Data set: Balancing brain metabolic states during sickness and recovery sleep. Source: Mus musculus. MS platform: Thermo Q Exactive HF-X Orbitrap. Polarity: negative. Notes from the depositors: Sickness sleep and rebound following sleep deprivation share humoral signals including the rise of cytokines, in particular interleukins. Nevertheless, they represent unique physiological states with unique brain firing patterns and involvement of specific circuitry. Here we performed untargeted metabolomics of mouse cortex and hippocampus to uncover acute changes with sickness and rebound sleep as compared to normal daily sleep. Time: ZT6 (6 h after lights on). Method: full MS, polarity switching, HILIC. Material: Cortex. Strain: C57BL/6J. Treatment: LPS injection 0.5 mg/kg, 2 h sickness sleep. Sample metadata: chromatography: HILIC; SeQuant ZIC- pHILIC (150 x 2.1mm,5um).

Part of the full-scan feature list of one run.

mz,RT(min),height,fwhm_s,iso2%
76.5207,8.96,2.7e6,8,-
145.0577,8.96,1.4e6,8,-
210.0883,8.96,9.9e5,10,-
969.1867,8.96,9.1e5,9,-
143.0462,8.96,7.7e5,8,-
388.0582,8.96,7.0e5,8,-
257.0544,8.96,4.1e5,7,-
197.0567,8.96,4.0e5,10,-
76.7708,8.96,3.8e5,9,-
408.0112,8.96,3.4e5,9,-
76.7715,8.96,3.4e5,10,-
179.0461,8.96,2.8e5,10,-
307.0743,8.97,3.4e6,9,-
76.5200,8.97,3.2e6,7,-
80.9746,8.97,3.0e6,10,-
218.0668,8.97,1.2e6,8,-
145.0745,8.97,1.1e6,4,-
153.0327,8.97,5.0e5,4,-
808.1721,8.97,4.4e5,7,-
482.0403,8.97,4.1e5,8,-
145.0303,8.97,4.0e5,8,-
99.0450,8.97,4.0e5,13,-
361.9961,8.97,3.4e5,18,-
74.0246,8.97,3.3e5,9,-
148.0330,8.97,2.8e5,3,-
246.9050,8.97,2.7e5,35,-
115.0763,8.99,4.5e6,8,-
121.0406,8.99,1.2e6,17,-
291.1309,8.99,9.9e5,6,-
125.0355,8.99,7.9e5,8,-
306.0599,8.99,6.7e5,7,-
227.0438,8.99,5.4e5,7,-
174.8986,8.99,5.1e5,29,-
172.9007,8.99,4.5e5,30,-
167.0437,8.99,3.7e5,10,-
144.5543,8.99,3.5e5,4,-
145.5720,8.99,3.4e5,6,-
82.0297,8.99,2.9e5,22,-
328.0582,9.01,1.4e6,13,-
107.0249,9.01,4.5e5,8,-
635.1421,9.01,3.8e5,8,-
109.0406,9.01,3.6e5,12,-
306.0966,9.01,3.3e5,10,-
152.0595,9.03,3.5e6,3,-
101.0719,9.03,9.4e5,9,-
113.0355,9.03,3.5e5,16,-
314.0966,9.03,3.2e5,4,-
292.1150,9.03,2.9e5,4,-
487.1779,9.05,3.2e6,8,-
129.0919,9.05,2.7e6,11,-
131.0460,9.05,2.6e6,9,-
146.0411,9.05,2.3e6,7,-
144.0667,9.05,7.0e5,9,-
348.0344,9.05,4.0e5,6,-
131.0007,9.07,4.7e5,10,-
100.0403,9.07,4.6e5,13,-
129.0322,9.07,4.2e5,11,-
648.1930,9.07,4.0e5,8,-
245.9709,9.07,3.9e5,10,-
174.9565,9.09,3.7e6,17,-
84.0090,9.09,1.8e6,35,-
231.0620,9.09,1.5e6,10,-
263.0089,9.09,9.4e5,7,-
301.9656,9.09,3.9e5,8,-
124.0402,9.09,3.6e5,12,-
135.9449,9.09,3.6e5,20,-
517.0723,9.09,2.9e5,7,-
315.0809,9.10,2.0e6,8,-
293.0988,9.10,1.8e6,8,-
365.1350,9.10,8.6e5,8,-
349.0185,9.10,8.4e5,7,-
168.0276,9.10,7.2e5,10,-
357.1336,9.10,5.2e5,8,-
510.1433,9.10,4.4e5,4,-
85.2790,9.10,3.4e5,10,-
134.0490,9.10,3.3e5,9,-
101.0607,9.12,4.0e6,7,77
145.5330,9.12,8.1e5,8,-
146.5611,9.12,7.8e5,8,-
496.1476,9.12,4.2e5,6,-
85.2782,9.12,4.0e5,11,-
466.1229,9.12,3.7e5,8,-
151.0560,9.12,3.3e5,9,-
107.0663,9.12,3.1e5,10,-
351.0139,9.12,3.0e5,4,-
96.9695,9.14,2.7e6,25,-
175.0246,9.14,2.4e6,11,-
158.9517,9.14,1.7e6,3,-
128.0233,9.14,7.2e5,12,-
128.0325,9.14,6.0e5,6,-
254.6975,9.14,4.5e5,4,-
130.0507,9.16,1.5e6,3,-
261.0726,9.16,1.1e6,9,-
329.1117,9.16,9.3e5,7,-
251.9733,9.16,4.3e5,3,-
200.0563,9.16,2.9e5,7,-
234.9232,9.16,2.7e5,13,-
158.9518,9.18,4.2e6,9,-
501.0682,9.18,9.8e5,6,-
236.9292,9.18,6.8e5,7,-
250.0096,9.18,6.4e5,6,-
204.0511,9.18,5.1e5,7,-
606.1572,9.18,4.6e5,4,-
343.0569,9.18,4.0e5,9,-
128.0477,9.18,3.1e5,13,-
101.0607,9.20,3.9e6,3,-
98.0246,9.20,6.4e5,65,-
388.0583,9.20,5.7e5,6,-
505.0728,9.20,4.6e5,4,-
411.0936,9.20,4.5e5,4,-
382.5501,9.20,4.4e5,8,-
132.0300,9.22,4.4e6,3,-
214.0484,9.22,4.0e6,3,-
264.0405,9.22,3.3e6,8,-
180.8997,9.22,1.2e6,10,-
184.9384,9.22,7.9e5,9,-
80.9762,9.22,6.2e5,6,-
292.0625,9.22,6.1e5,9,-
611.0705,9.22,4.2e5,6,-
125.0243,9.22,3.2e5,6,-
168.0430,9.22,3.1e5,8,-
116.9283,9.22,2.7e5,3,-
178.0539,9.23,3.1e6,4,-
73.0294,9.23,2.2e6,62,-
156.0301,9.23,1.7e6,4,-
122.9851,9.23,1.6e6,9,-
95.9617,9.23,1.1e6,10,-
428.0043,9.23,9.4e5,8,-
346.0223,9.23,8.0e5,8,-
154.0273,9.23,4.5e5,10,-
103.9988,9.23,3.9e5,11,-
93.0344,9.25,4.1e6,8,-
114.0195,9.25,3.8e6,4,-
286.8946,9.25,2.0e6,7,-
244.9384,9.25,1.7e6,8,-
152.0116,9.25,1.6e6,10,-
282.8900,9.25,6.9e5,10,-
82.9789,9.25,6.3e5,8,-
223.9229,9.25,3.3e5,7,-
204.9127,9.27,2.0e6,9,-
278.0044,9.27,3.8e5,9,-
479.0959,9.27,3.5e5,7,-
159.9514,9.27,2.8e5,7,-
439.0886,9.29,9.9e5,8,-
71.0136,9.29,4.8e5,10,-
177.0507,9.29,4.1e5,10,-
244.9080,9.29,3.0e5,43,-
174.0475,9.31,3.9e6,9,-
174.0566,9.31,3.5e6,8,-
174.0488,9.31,2.4e6,9,-
86.5166,9.31,1.9e6,9,-
160.0613,9.31,1.8e6,9,-
296.0303,9.31,1.7e6,7,-
357.1066,9.31,6.0e5,7,-
84.0454,9.31,4.9e5,9,-
397.1143,9.31,4.3e5,10,-
140.9413,9.31,3.4e5,11,-
130.0952,9.31,3.0e5,82,-
140.0116,9.33,5.8e5,9,-
238.9091,9.33,4.3e5,9,-
343.0911,9.33,3.2e5,7,-
173.3738,9.35,2.0e6,9,-
174.7112,9.35,1.9e6,9,-
429.1041,9.35,8.7e5,7,-
133.0608,9.35,6.2e5,7,-
532.1545,9.35,6.0e5,9,-
196.0226,9.35,4.1e5,16,-
318.0121,9.35,3.5e5,11,-
389.0965,9.36,1.4e6,8,-
205.9603,9.36,6.9e5,13,-
71.0138,9.36,6.3e5,9,-
133.0271,9.36,6.3e5,9,-
96.9930,9.36,5.5e5,8,-
152.9958,9.36,4.6e5,8,-
101.0607,9.38,4.2e6,16,-
137.0405,9.38,3.8e6,10,-
74.0247,9.38,1.8e6,11,-
174.0312,9.38,1.4e6,8,-
174.0518,9.38,1.3e6,9,-
108.0423,9.38,7.0e5,8,-
86.9746,9.38,6.6e5,9,-
126.0307,9.38,6.0e5,30,-
411.0785,9.38,5.4e5,8,-
362.9977,9.38,5.0e5,6,-
264.1603,9.38,3.6e5,15,-
385.1285,9.38,3.4e5,6,-
138.0195,9.40,3.7e6,17,-
273.0380,9.40,3.3e6,9,-
371.0706,9.40,1.8e6,10,-
320.9871,9.40,6.6e5,8,-
307.1145,9.40,3.8e5,7,-
156.9459,9.42,1.4e6,30,-
131.0349,9.42,5.4e5,8,-
166.0289,9.42,4.5e5,8,-
329.0602,9.42,3.7e5,10,-
273.9660,9.42,3.6e5,10,-
386.0622,9.44,6.5e5,7,-
135.0450,9.44,3.5e5,17,-
368.0362,9.46,6.2e5,4,-
382.1002,9.46,5.2e5,8,-
87.0451,9.48,3.5e6,10,-
129.0920,9.48,2.8e6,8,-
117.0192,9.48,1.6e6,4,-
304.0438,9.48,1.4e6,6,-
478.0899,9.48,3.5e5,8,-
274.9800,9.48,3.3e5,8,-
326.0257,9.48,2.9e5,4,-
121.0294,9.50,4.1e6,6,-
96.9695,9.50,2.9e6,6,-
93.0012,9.50,9.8e5,154,-
365.0017,9.50,8.7e5,7,-
366.9654,9.50,8.3e5,6,-
212.9625,9.50,8.3e5,9,-
351.0058,9.50,7.5e5,7,-
326.9607,9.50,3.6e5,10,-
230.0222,9.50,3.2e5,16,-
472.0623,9.50,3.0e5,8,-
354.0723,9.50,2.7e5,8,-
248.9836,9.51,2.2e6,9,-
300.0488,9.51,1.5e6,10,-
270.9315,9.51,1.2e6,7,-
402.9866,9.51,1.1e6,7,-
252.9882,9.51,7.9e5,9,-
103.0036,9.51,6.4e5,13,-
346.9701,9.51,4.4e5,8,-
247.0487,9.51,3.8e5,11,-
382.0940,9.51,3.4e5,8,-
224.0233,9.51,3.3e5,7,-
384.9761,9.51,3.1e5,7,-
75.0087,9.51,2.7e5,39,-
146.0458,9.53,2.4e6,17,-
312.9551,9.53,5.9e5,8,-
659.1142,9.53,5.0e5,7,-
192.9882,9.53,4.2e5,7,-
191.0196,9.53,3.8e5,29,-
274.1044,9.55,1.8e6,9,-
134.0471,9.55,1.7e6,51,-
174.0881,9.55,8.9e5,8,-
131.0824,9.55,5.5e5,9,-
555.0089,9.55,4.5e5,7,-
280.0226,9.55,4.1e5,9,-
428.0262,9.57,3.0e6,9,-
135.0297,9.57,2.8e6,9,-
487.0999,9.57,2.4e6,9,-
211.0012,9.57,5.3e5,11,-
80.7580,9.57,3.6e5,9,-
111.0199,9.57,3.6e5,9,-
422.9539,9.57,3.4e5,8,-
401.0251,9.57,2.7e5,8,-
80.7588,9.57,2.7e5,9,-
121.0293,9.59,4.2e6,6,-
219.1753,9.59,3.7e6,12,-
88.0403,9.59,1.7e6,17,-
647.0649,9.59,1.7e6,8,5
405.0103,9.59,1.1e6,8,-
345.0103,9.59,3.4e5,8,-
324.0257,9.59,2.7e5,9,-
229.0116,9.61,3.5e6,9,-
112.0515,9.61,2.0e6,4,-
154.0621,9.61,1.2e6,15,-
401.0056,9.61,1.2e6,8,-
498.9925,9.61,5.3e5,9,-
464.9769,9.61,4.6e5,7,-
553.0478,9.61,3.8e5,6,-
341.0040,9.61,3.3e5,8,-
233.0777,9.61,3.2e5,9,-
80.9746,9.63,3.4e6,13,-
87.0450,9.63,3.1e6,4,-
73.0294,9.63,3.0e6,16,-
129.0920,9.63,2.6e6,15,-
99.0086,9.63,9.3e5,9,-
493.0265,9.63,9.2e5,6,-
334.1254,9.63,9.1e5,9,-
135.0298,9.64,3.0e6,8,-
148.0330,9.64,1.1e6,3,-
163.0733,9.64,1.1e6,26,-
234.9233,9.64,4.8e5,18,-
261.0967,9.64,2.8e5,10,-
154.0621,9.66,1.4e6,13,-
246.9679,9.66,9.3e5,8,-
429.0578,9.66,5.5e5,8,-
344.0385,9.66,3.4e5,8,-
172.9578,9.66,3.4e5,21,-
253.0499,9.68,2.1e6,9,4
171.1390,9.68,1.7e6,90,-
116.9284,9.68,1.2e6,7,-
258.0382,9.68,1.1e6,8,-
338.9885,9.68,5.6e5,7,-
278.5284,9.68,5.6e5,9,-
121.0294,9.70,4.3e6,15,-
210.0284,9.70,1.6e6,3,-
103.0400,9.70,1.2e6,6,-
317.0276,9.70,8.1e5,7,-
268.9159,9.70,3.9e5,9,-
171.0410,9.70,3.6e5,9,-
260.0886,9.70,2.7e5,10,-
302.5334,9.72,2.4e6,9,-
89.0244,9.72,9.6e5,12,-
259.0223,9.72,9.0e5,10,-
328.9807,9.72,6.0e5,10,-
628.0568,9.72,4.3e5,8,-
112.0515,9.74,2.1e6,15,-
84.0091,9.74,1.7e6,9,-
247.0307,9.74,1.6e6,8,-
275.1249,9.74,1.0e6,8,-
67.3431,9.74,6.6e5,9,-
251.0035,9.74,5.8e5,10,-
67.3437,9.74,4.0e5,9,-
303.0528,9.74,3.8e5,6,-
210.0285,9.76,3.9e6,7,-
87.0451,9.76,3.2e6,9,-
132.0301,9.76,1.7e6,5,-
172.0251,9.76,4.9e5,10,-
147.0149,9.76,3.9e5,3,-
147.0439,9.76,3.8e5,9,-
105.9698,9.76,3.2e5,11,-
273.0381,9.78,1.4e6,9,-
194.9057,9.78,9.6e5,16,-
230.1145,9.78,4.0e5,8,-
261.0380,9.78,3.0e5,8,-
138.0196,9.79,3.7e6,8,-
143.1076,9.79,3.3e6,13,-
613.1403,9.79,1.4e6,9,7
207.0145,9.79,8.6e5,21,-
280.1037,9.79,3.8e5,10,-
637.0584,9.79,2.7e5,6,-
382.1355,9.79,2.7e5,8,-
93.0345,9.81,4.5e6,38,-
80.9746,9.81,1.9e6,13,-
239.0343,9.81,1.7e6,9,-
212.5074,9.81,9.8e5,8,-
145.0141,9.81,7.3e5,5,-
853.0527,9.81,6.3e5,6,-
448.0040,9.81,5.8e5,7,-
170.9969,9.81,3.5e5,30,-
601.9866,9.81,3.5e5,7,-
134.0471,9.83,3.2e6,17,-
346.0556,9.83,2.5e6,9,-
503.9995,9.83,1.5e6,7,-
243.0273,9.83,1.2e6,12,-
240.0183,9.83,5.7e5,8,-
106.5066,9.83,5.2e5,9,-
290.9675,9.83,4.9e5,9,-
774.0702,9.83,4.3e5,6,-
106.5078,9.83,4.2e5,9,-
135.0298,9.85,4.5e6,12,-
173.0161,9.85,1.2e6,6,-
589.0233,9.85,4.2e5,4,-
488.0588,9.87,8.8e5,6,-
217.9889,9.87,6.5e5,6,-
103.9988,9.87,3.5e5,42,-
139.9977,9.87,3.5e5,6,-
229.0116,9.89,2.7e6,18,-
145.0141,9.89,2.0e6,7,-
179.0559,9.89,1.1e6,6,-
303.0127,9.89,8.0e5,6,-
340.9974,9.89,4.9e5,6,-
351.0994,9.89,3.5e5,6,-
422.0501,9.89,2.9e5,4,-
297.9551,9.91,5.3e5,4,-
259.9704,9.91,5.2e5,6,-
129.0919,9.93,2.5e6,9,-
196.8946,9.93,2.0e6,3,-
117.0191,9.93,1.4e6,17,-
445.0165,9.93,7.4e5,6,-
98.9735,9.93,5.4e5,4,-
141.0086,9.93,3.8e5,7,-
379.0076,9.93,3.6e5,6,-
158.9250,9.94,1.2e6,7,-
335.9654,9.94,1.1e6,10,-
219.9780,9.94,9.1e5,10,-
672.9388,9.96,5.6e5,7,-
197.8947,9.96,4.9e5,19,-
574.9616,9.96,3.0e5,8,-
138.0195,9.98,3.7e6,12,-
87.0450,9.98,3.2e6,12,-
143.1075,10.00,3.3e6,8,-
156.9459,10.00,2.6e6,11,-
531.9192,10.00,1.0e6,9,-
433.9421,10.00,8.7e5,8,-
629.8968,10.00,7.5e5,9,-
179.0505,10.00,4.0e5,4,-
727.8736,10.00,3.5e5,7,-
231.0273,10.00,2.7e5,7,-
101.0606,10.02,4.1e6,8,-
457.8881,10.02,8.8e5,11,-
294.9273,10.02,6.7e5,11,-
322.0442,10.04,4.2e6,9,-
158.9252,10.04,3.9e6,10,-
488.8770,10.04,1.6e6,8,-
333.0590,10.04,1.4e6,8,-
420.0212,10.04,9.2e5,8,-
586.8540,10.04,6.3e5,7,-
99.0086,10.04,5.5e5,9,-
73.2317,10.04,3.2e5,11,-
219.1752,10.06,3.9e6,12,-
161.0454,10.06,3.9e6,7,-
277.0327,10.06,3.3e6,9,-
96.9616,10.06,2.3e6,12,-
87.0086,10.06,1.8e6,9,-
